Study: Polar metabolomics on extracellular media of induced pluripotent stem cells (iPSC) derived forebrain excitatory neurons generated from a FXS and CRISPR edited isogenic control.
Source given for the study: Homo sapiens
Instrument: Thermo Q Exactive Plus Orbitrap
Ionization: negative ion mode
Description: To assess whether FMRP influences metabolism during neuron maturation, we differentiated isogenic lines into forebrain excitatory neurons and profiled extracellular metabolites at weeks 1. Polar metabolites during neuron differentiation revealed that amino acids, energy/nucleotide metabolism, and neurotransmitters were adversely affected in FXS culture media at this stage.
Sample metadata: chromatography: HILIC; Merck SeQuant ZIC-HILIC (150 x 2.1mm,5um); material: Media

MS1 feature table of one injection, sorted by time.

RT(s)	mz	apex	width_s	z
136	141.091	6.8e4	11	-
136	253.217	4.6e4	7	-
136	192.990	4.5e4	7	-
136	277.018	4.4e4	7	-
136	265.148	5.2e4	16	-
137	163.075	2.1e5	9	-
137	199.081	6.7e4	7	-
137	280.095	5.1e4	7	-
137	229.084	1.1e5	6	-
138	133.040	3.3e5	201	-
138	569.057	1.1e5	14	-
138	220.084	1.1e5	40	-
138	106.036	9.3e4	6	-
138	108.032	8.8e4	19	-
138	151.070	7.5e4	17	-
138	88.039	6.3e4	102	-
138	149.071	5.8e4	19	-
138	137.054	5.5e4	7	-
138	343.132	5.0e4	6	-
138	190.081	4.0e4	6	-
138	163.050	3.6e4	7	-
139	468.232	7.6e4	3	-
140	84.027	1.2e5	16	-
140	123.030	1.0e5	17	-
140	351.033	8.9e4	9	-
140	123.066	7.1e4	6	-
140	109.051	6.5e4	6	-
140	148.070	5.5e4	6	-
140	124.014	4.8e4	7	-
140	160.087	4.6e4	13	-
140	271.131	3.7e4	13	-
140	566.061	3.3e4	6	-
140	440.098	2.9e5	8	1
141	103.039	5.4e4	7	-
143	200.129	2.0e5	9	-
143	277.587	1.1e5	9	2
143	221.104	8.3e4	13	-
143	229.941	6.8e4	10	-
143	556.182	2.1e5	9	1
144	182.963	8.1e4	157	-
144	113.023	7.0e4	146	-
144	127.075	5.4e4	14	-
144	165.019	4.4e4	6	-
144	301.121	5.0e4	10	-
145	207.012	2.4e5	7	-
145	797.183	1.9e5	6	-
145	120.995	1.9e5	16	-
145	185.027	1.3e5	7	-
145	106.980	1.1e5	17	-
145	197.058	6.2e4	19	-
145	107.049	4.9e4	9	-
146	498.013	1.4e5	6	1
146	350.028	7.0e4	9	-
147	117.020	2.4e5	10	-
147	171.102	1.3e5	17	-
147	170.046	1.3e5	14	-
147	115.014	1.2e5	23	-
147	683.101	8.3e4	6	-
147	199.098	7.5e4	11	-
147	215.068	7.3e4	14	-
147	175.025	7.0e4	10	-
147	126.030	6.9e4	20	-
147	217.084	6.9e4	24	-
147	152.001	6.6e4	19	-
147	214.109	6.1e4	20	-
147	121.003	5.3e4	9	-
147	72.008	5.1e4	37	-
147	84.044	5.0e4	17	-
147	127.014	4.9e4	6	-
147	175.098	4.7e4	6	-
147	180.041	4.5e4	11	-
147	256.120	4.4e4	11	-
147	173.065	4.1e4	6	-
147	110.071	4.0e4	17	-
147	71.012	3.9e4	11	-
147	228.160	3.9e4	4	-
147	241.108	3.4e4	10	-
147	273.125	1.4e5	5	1
147	264.147	7.5e4	6	-
147	482.070	6.0e4	10	-
148	160.062	2.4e5	128	-
148	186.113	2.0e5	6	-
148	148.062	1.8e5	121	-
148	132.039	1.2e5	187	-
148	144.019	1.1e5	157	-
148	240.089	1.1e5	90	-
148	212.005	9.5e4	10	-
148	154.086	8.6e4	20	-
148	178.073	7.2e4	26	-
148	100.998	7.1e4	22	-
148	187.081	6.7e4	11	-
148	116.034	6.4e4	14	-
148	466.114	6.2e4	6	-
148	179.093	6.1e4	11	-
148	168.041	5.8e4	9	-
148	96.044	5.6e4	16	-
148	360.239	5.2e4	7	-
148	216.052	5.0e4	6	-
148	211.098	5.0e4	9	-
148	166.017	4.6e4	10	-
